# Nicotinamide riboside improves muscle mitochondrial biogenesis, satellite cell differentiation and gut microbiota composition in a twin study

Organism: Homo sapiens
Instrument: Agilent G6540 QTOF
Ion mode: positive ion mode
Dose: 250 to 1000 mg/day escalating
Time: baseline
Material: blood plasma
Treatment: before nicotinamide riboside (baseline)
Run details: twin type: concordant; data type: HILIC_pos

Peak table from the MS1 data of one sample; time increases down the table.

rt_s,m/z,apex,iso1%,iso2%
51,302.119,8.1e2,-,-
51,322.287,7.3e2,-,-
51,340.350,6.6e2,-,-
51,408.331,4.9e2,-,-
51,255.159,1.4e3,-,-
51,738.509,8.4e2,-,-
51,144.102,7.1e2,-,-
51,111.092,4.2e2,-,-
52,364.341,1.7e3,-,-
52,132.102,1.5e3,-,-
52,304.231,1.5e3,-,-
52,223.118,1.4e3,-,-
52,226.159,1.4e3,-,-
52,1382.828,1.1e3,80,67
52,384.275,1.0e3,-,-
52,425.366,9.2e2,-,-
52,1406.831,8.8e2,62,67
52,1386.856,7.0e2,-,-
52,145.985,6.2e2,-,-
52,234.221,5.7e2,-,-
52,138.092,2.0e3,-,-
52,1358.826,2.0e3,93,59
52,532.439,1.8e3,-,-
52,634.258,1.7e3,29,-
52,239.149,1.1e3,-,-
52,148.112,9.2e2,-,-
52,199.129,9.2e2,-,-
52,1380.811,9.1e2,80,-
52,466.353,8.5e2,46,-
52,615.487,7.3e2,-,-
52,381.340,5.3e2,-,-
52,364.144,5.2e2,-,-
52,214.182,4.7e2,-,-
52,802.591,4.6e2,-,-
53,308.295,2.1e3,-,-
53,464.337,1.9e3,-,-
53,444.368,1.8e3,-,-
53,227.175,1.4e3,-,-
53,102.091,1.2e3,-,-
53,462.320,1.1e3,-,-
53,667.260,7.1e2,-,-
53,156.113,5.0e2,-,-
53,157.171,4.0e2,-,-
53,344.227,3.9e2,-,-
54,435.234,1.6e3,-,-
54,226.180,1.1e3,-,-
54,336.217,1.1e3,-,-
54,150.128,7.8e2,-,-
54,122.054,7.7e2,-,-
54,195.148,7.1e2,-,-
54,599.251,6.0e2,-,-
54,428.382,4.9e2,-,-
54,382.264,4.6e2,-,-
54,666.250,4.5e2,-,-
54,96.044,2.5e3,-,-
54,103.955,2.4e3,-,-
54,440.339,2.1e3,25,-
54,805.620,1.8e3,-,-
54,600.257,1.1e3,-,-
54,409.371,8.5e2,-,-
54,266.223,8.2e2,-,-
54,385.353,5.8e2,-,-
54,287.236,5.5e2,-,-
54,680.514,3.8e2,-,-
55,456.333,2.0e3,31,-
55,803.605,1.6e3,-,-
55,827.695,1.5e3,-,-
55,833.647,1.2e3,-,-
55,436.305,1.1e3,-,-
55,835.662,9.4e2,-,-
55,164.073,9.2e2,-,-
55,444.311,9.2e2,-,-
55,129.102,9.1e2,-,-
55,134.081,9.0e2,-,-
55,243.134,7.5e2,-,-
55,825.681,7.0e2,78,-
55,747.562,6.7e2,-,-
55,849.627,6.7e2,-,-
55,280.240,5.6e2,-,-
55,773.651,2.1e3,42,-
55,448.305,1.7e3,-,-
55,453.343,1.7e3,-,-
55,777.591,1.2e3,-,-
55,707.595,1.1e3,-,-
55,738.356,6.5e2,-,-
55,248.111,6.2e2,-,-
55,440.384,5.7e2,-,-
55,364.137,5.3e2,-,-
55,216.196,5.3e2,-,-
56,229.144,1.7e3,-,-
56,466.248,1.6e3,-,-
56,145.097,1.3e3,-,-
56,351.329,7.1e2,-,-
56,321.218,5.0e2,-,-
56,466.749,4.3e2,-,-
57,540.447,1.7e3,-,-
57,430.320,9.5e2,-,-
57,497.425,9.3e2,-,-
57,193.142,6.5e2,-,-
57,366.373,6.2e2,-,-
57,665.463,6.2e2,-,-
57,396.360,5.8e2,-,-
57,59.060,5.5e2,-,-
57,450.323,4.5e2,-,-
57,346.134,4.5e2,-,-
57,230.175,4.3e2,-,-
57,239.081,4.2e2,-,-
57,755.606,2.5e3,60,-
57,172.134,2.2e3,-,-
57,496.171,1.3e3,-,-
57,451.166,1.2e3,-,-
57,779.603,1.2e3,-,-
57,234.222,7.0e2,-,-
57,741.590,5.7e2,-,-
57,739.571,4.6e2,-,-
58,384.347,1.9e3,-,-
58,745.618,1.8e3,56,-
58,743.603,1.8e3,-,-
58,311.315,1.2e3,-,-
58,678.562,9.7e2,-,-
58,337.143,9.4e2,-,-
58,490.230,7.5e2,-,-
58,402.323,6.5e2,-,-
58,243.208,5.5e2,-,-
58,378.328,5.3e2,-,-
58,309.298,4.3e2,-,-
58,200.163,4.3e2,-,-
58,763.586,3.8e2,-,-
59,342.184,2.3e3,45,-
59,356.244,1.6e3,-,-
59,753.589,1.5e3,37,-
59,751.571,1.5e3,40,-
59,285.297,9.2e2,-,-
59,157.134,7.3e2,-,-
59,749.557,6.5e2,-,-
59,746.564,6.2e2,-,-
59,257.223,5.4e2,-,-
59,72.044,5.1e2,-,-
59,199.108,1.8e3,-,-
59,227.172,1.2e3,-,-
59,312.325,1.2e3,-,-
59,114.055,1.1e3,-,-
59,428.336,1.1e3,27,-
59,537.536,1.1e3,45,-
59,601.473,5.9e2,-,-
59,822.628,5.3e2,-,-
59,498.404,3.9e2,-,-
59,407.336,3.8e2,-,-
60,744.592,1.3e3,-,-
60,713.557,1.0e3,-,-
60,203.065,9.8e2,-,-
60,374.292,7.0e2,-,-
60,649.521,5.7e2,-,-
60,125.090,5.5e2,-,-
60,432.311,4.6e2,-,-
60,365.341,4.5e2,-,-
60,347.314,4.2e2,-,-
60,343.294,2.1e3,-,-
60,325.200,6.7e2,-,-
60,111.091,4.8e2,-,-
60,392.286,3.8e2,-,-
61,699.544,2.3e3,48,-
61,741.530,2.0e3,50,-
61,723.543,1.9e3,47,-
61,100.112,7.3e2,-,-
61,195.077,5.4e2,-,-
61,800.469,4.4e2,-,-
61,659.510,4.0e2,-,-
62,288.290,1.8e3,25,-
62,391.285,8.2e2,-,-
62,541.449,7.1e2,-,-
62,1408.146,6.8e2,-,-
62,740.518,6.4e2,-,-
62,1432.158,6.3e2,93,-
62,1430.146,5.5e2,-,-
62,828.439,5.4e2,-,-
62,333.303,4.5e2,-,-
62,1404.129,2.1e3,88,99
62,173.166,6.1e2,-,-
62,1392.120,5.0e2,-,-
62,1487.156,4.7e2,-,-
63,779.540,8.2e2,-,-
63,227.130,7.5e2,-,-
63,1402.113,7.2e2,96,-
63,1461.138,5.8e2,75,59
63,1378.113,1.1e3,85,35
63,792.460,8.3e2,55,-
63,1376.096,8.0e2,80,-
63,102.066,7.9e2,-,-
63,105.034,7.5e2,-,-
63,753.523,6.8e2,-,-
63,398.375,6.6e2,-,-
63,195.185,5.7e2,-,-
63,294.255,4.3e2,-,-
63,791.456,3.9e2,-,-
64,739.516,1.2e3,-,-
64,360.228,6.0e2,-,-
64,340.352,5.4e2,-,-
64,746.570,5.4e2,-,-
64,237.233,5.4e2,-,-
